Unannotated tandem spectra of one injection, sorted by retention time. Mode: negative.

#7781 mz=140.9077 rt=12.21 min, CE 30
| m/z | rel. int. |
|---|---|
| 51.1328 | 45 |
| 59.0127 | 999 |
| 84.3333 | 46 |
| 108.5974 | 53 |
| 132.7986 | 54 |
| 138.6868 | 49 |

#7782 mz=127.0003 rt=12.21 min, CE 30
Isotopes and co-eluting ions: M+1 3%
| m/z | rel. int. |
|---|---|
| 54.0209 | 157 |
| 59.0127 | 999 |
| 73.8921 | 200 |
| 73.9061 | 175 |
| 100.0528 | 212 |
| 100.1184 | 175 |

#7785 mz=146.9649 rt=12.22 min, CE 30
| m/z | rel. int. |
|---|---|
| 51.1991 | 34 |
| 61.9873 | 999 |
| 71.3486 | 37 |
| 75.3223 | 33 |
| 88.9741 | 36 |
| 94.3062 | 36 |
| 98.7171 | 31 |
| 134.5228 | 36 |

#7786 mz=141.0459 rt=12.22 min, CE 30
| m/z | rel. int. |
|---|---|
| 59.0127 | 999 |
| 63.0006 | 54 |
| 68.1798 | 58 |
| 76.3740 | 54 |
| 134.3454 | 59 |
| 135.3063 | 60 |

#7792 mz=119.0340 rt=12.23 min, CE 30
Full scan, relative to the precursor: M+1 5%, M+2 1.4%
| m/z | rel. int. |
|---|---|
| 59.0128 | 999 |
| 87.0792 | 515 |
| 98.8677 | 598 |

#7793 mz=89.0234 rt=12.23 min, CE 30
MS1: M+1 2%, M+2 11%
| m/z | rel. int. |
|---|---|
| 71.0128 | 23 |
| 71.9158 | 9 |
| 85.8884 | 10 |
| 87.0077 | 19 |
| 89.0234 | 999 |

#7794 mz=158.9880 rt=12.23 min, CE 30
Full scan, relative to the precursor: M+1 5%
| m/z | rel. int. |
|---|---|
| 59.0128 | 999 |
| 60.0161 | 10 |
| 61.0170 | 63 |
| 61.9873 | 11 |

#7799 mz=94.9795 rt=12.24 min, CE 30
| m/z | rel. int. |
|---|---|
| 76.9253 | 13 |
| 76.9689 | 999 |
| 94.9796 | 386 |

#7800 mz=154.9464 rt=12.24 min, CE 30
| m/z | rel. int. |
|---|---|
| 58.9834 | 13 |
| 59.0127 | 999 |
| 154.9465 | 108 |

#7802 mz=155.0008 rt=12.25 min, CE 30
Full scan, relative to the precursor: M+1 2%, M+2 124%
| m/z | rel. int. |
|---|---|
| 58.9834 | 18 |
| 59.0127 | 999 |
| 59.0413 | 10 |

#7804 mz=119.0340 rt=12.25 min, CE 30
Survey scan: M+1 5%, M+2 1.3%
| m/z | rel. int. |
|---|---|
| 72.1511 | 867 |
| 91.0387 | 886 |
| 107.2809 | 999 |
| 108.0560 | 807 |

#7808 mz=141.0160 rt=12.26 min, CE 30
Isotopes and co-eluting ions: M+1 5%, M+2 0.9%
| m/z | rel. int. |
|---|---|
| 50.6667 | 81 |
| 54.0113 | 77 |
| 59.0127 | 999 |
| 61.1701 | 76 |
| 62.5636 | 67 |
| 65.6888 | 90 |
| 69.7327 | 78 |
| 79.9551 | 76 |
| 91.2089 | 85 |
| 91.4877 | 88 |
| 103.5672 | 94 |
| 123.4862 | 80 |
| 134.4074 | 76 |

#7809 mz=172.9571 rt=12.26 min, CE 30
| m/z | rel. int. |
|---|---|
| 76.9689 | 10 |
| 154.8218 | 13 |
| 154.9465 | 999 |
| 155.9459 | 11 |
| 172.9572 | 138 |

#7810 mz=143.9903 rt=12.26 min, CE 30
| m/z | rel. int. |
|---|---|
| 53.0573 | 71 |
| 61.9872 | 999 |
| 129.0583 | 104 |

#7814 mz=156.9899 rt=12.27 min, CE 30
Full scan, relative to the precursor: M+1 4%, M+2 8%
| m/z | rel. int. |
|---|---|
| 58.9834 | 18 |
| 59.0127 | 999 |

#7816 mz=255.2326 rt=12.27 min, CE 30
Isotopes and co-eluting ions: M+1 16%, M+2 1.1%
| m/z | rel. int. |
|---|---|
| 59.0128 | 28 |
| 154.9466 | 246 |
| 172.9572 | 256 |
| 176.9284 | 18 |
| 194.9394 | 35 |
| 255.2329 | 999 |

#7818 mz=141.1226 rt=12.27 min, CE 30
| m/z | rel. int. |
|---|---|
| 58.0344 | 66 |
| 58.9055 | 67 |
| 59.0127 | 999 |
| 64.9918 | 76 |
| 80.0635 | 64 |

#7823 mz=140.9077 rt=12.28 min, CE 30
| m/z | rel. int. |
|---|---|
| 59.0127 | 999 |
| 62.9214 | 47 |
| 66.7981 | 54 |
| 91.4817 | 54 |
| 121.1094 | 55 |
| 122.3451 | 60 |
| 132.3507 | 50 |
| 135.5295 | 53 |

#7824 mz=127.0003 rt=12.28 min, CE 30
| m/z | rel. int. |
|---|---|
| 59.0127 | 999 |
| 60.9299 | 189 |
| 124.0844 | 220 |

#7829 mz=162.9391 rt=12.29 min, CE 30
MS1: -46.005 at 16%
| m/z | rel. int. |
|---|---|
| 61.9872 | 999 |
| 118.9916 | 30 |

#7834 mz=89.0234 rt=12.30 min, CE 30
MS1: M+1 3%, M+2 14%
| m/z | rel. int. |
|---|---|
| 67.0113 | 9 |
| 71.0127 | 25 |
| 87.0077 | 11 |
| 89.0234 | 999 |

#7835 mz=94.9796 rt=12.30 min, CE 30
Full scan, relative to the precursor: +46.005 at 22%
| m/z | rel. int. |
|---|---|
| 76.9690 | 999 |
| 94.9796 | 361 |

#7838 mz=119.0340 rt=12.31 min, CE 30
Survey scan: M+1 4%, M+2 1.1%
| m/z | rel. int. |
|---|---|
| 54.8938 | 664 |
| 61.9873 | 999 |
| 94.0290 | 952 |
| 99.8924 | 559 |
| 100.1036 | 721 |

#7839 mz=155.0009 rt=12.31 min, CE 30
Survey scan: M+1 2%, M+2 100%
| m/z | rel. int. |
|---|---|
| 58.9834 | 17 |
| 59.0127 | 999 |
| 136.9359 | 10 |

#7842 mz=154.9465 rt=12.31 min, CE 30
| m/z | rel. int. |
|---|---|
| 58.9834 | 16 |
| 59.0127 | 999 |
| 154.9466 | 158 |

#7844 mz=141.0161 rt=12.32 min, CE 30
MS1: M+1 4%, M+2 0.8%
| m/z | rel. int. |
|---|---|
| 50.7301 | 79 |
| 59.0127 | 999 |
| 69.9241 | 65 |
| 74.7769 | 77 |
| 85.8997 | 68 |
| 103.6618 | 71 |
| 124.4122 | 79 |

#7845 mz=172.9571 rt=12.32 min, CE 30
| m/z | rel. int. |
|---|---|
| 76.9688 | 13 |
| 154.8219 | 11 |
| 154.9466 | 999 |
| 172.9573 | 133 |

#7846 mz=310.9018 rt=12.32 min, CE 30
| m/z | rel. int. |
|---|---|
| 232.9245 | 34 |
| 274.8809 | 999 |
| 292.8914 | 571 |

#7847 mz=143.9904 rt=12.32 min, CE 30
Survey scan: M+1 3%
| m/z | rel. int. |
|---|---|
| 61.9872 | 999 |
| 78.0878 | 116 |
| 121.1130 | 116 |

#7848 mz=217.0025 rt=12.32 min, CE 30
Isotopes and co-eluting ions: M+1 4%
| m/z | rel. int. |
|---|---|
| 59.0127 | 999 |
| 96.9687 | 14 |
| 156.9434 | 11 |
| 174.9917 | 504 |
| 217.0026 | 386 |

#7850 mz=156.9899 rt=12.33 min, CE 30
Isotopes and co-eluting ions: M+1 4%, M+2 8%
| m/z | rel. int. |
|---|---|
| 58.9834 | 15 |
| 59.0127 | 999 |

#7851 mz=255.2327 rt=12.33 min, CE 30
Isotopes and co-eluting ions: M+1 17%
| m/z | rel. int. |
|---|---|
| 59.0127 | 23 |
| 154.9465 | 194 |
| 172.9572 | 197 |
| 176.9283 | 17 |
| 194.9392 | 32 |
| 255.2328 | 999 |

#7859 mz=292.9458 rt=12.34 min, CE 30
| m/z | rel. int. |
|---|---|
| 176.9286 | 11 |
| 194.9392 | 20 |
| 214.9138 | 11 |
| 232.9245 | 385 |
| 274.8810 | 999 |

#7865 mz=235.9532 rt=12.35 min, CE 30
| m/z | rel. int. |
|---|---|
| 59.0128 | 41 |
| 61.9873 | 999 |
| 154.0612 | 40 |
| 217.9090 | 75 |

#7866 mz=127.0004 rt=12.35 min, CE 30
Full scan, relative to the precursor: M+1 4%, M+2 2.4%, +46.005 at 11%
| m/z | rel. int. |
|---|---|
| 59.0128 | 999 |
| 70.9367 | 332 |
| 93.0345 | 475 |
| 100.0115 | 368 |

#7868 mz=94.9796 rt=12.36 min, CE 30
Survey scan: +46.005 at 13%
| m/z | rel. int. |
|---|---|
| 76.9253 | 12 |
| 76.9690 | 999 |
| 94.9796 | 310 |

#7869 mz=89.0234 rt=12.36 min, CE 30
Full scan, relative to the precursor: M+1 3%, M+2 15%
| m/z | rel. int. |
|---|---|
| 71.0127 | 29 |
| 79.9936 | 8 |
| 87.0076 | 11 |
| 89.0234 | 999 |

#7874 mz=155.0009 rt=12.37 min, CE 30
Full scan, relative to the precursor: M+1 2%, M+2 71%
| m/z | rel. int. |
|---|---|
| 58.9834 | 13 |
| 59.0127 | 999 |
| 136.9358 | 25 |

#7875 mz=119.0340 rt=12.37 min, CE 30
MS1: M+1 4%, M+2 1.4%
| m/z | rel. int. |
|---|---|
| 54.3053 | 772 |
| 58.7077 | 984 |
| 66.7534 | 821 |
| 75.3846 | 873 |
| 83.6523 | 926 |
| 92.3382 | 949 |
| 97.5524 | 999 |
| 119.0321 | 985 |

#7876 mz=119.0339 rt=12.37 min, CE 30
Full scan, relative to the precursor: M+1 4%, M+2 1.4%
| m/z | rel. int. |
|---|---|
| 52.0336 | 664 |
| 52.1956 | 709 |
| 53.8881 | 598 |
| 58.1239 | 576 |
| 59.5582 | 662 |
| 60.8395 | 762 |
| 64.0635 | 636 |
| 80.6769 | 673 |
| 94.0288 | 999 |
| 105.5266 | 792 |
| 107.2912 | 619 |
| 109.5140 | 797 |

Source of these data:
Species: Mus musculus
Acquired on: Thermo Q Exactive HF-X Orbitrap
Material: Liver
Method: HILIC negative mode
Treatment: fed (control)
Extract: acetonitrile/methanol/water 4/4/2
Genotype: wild type
This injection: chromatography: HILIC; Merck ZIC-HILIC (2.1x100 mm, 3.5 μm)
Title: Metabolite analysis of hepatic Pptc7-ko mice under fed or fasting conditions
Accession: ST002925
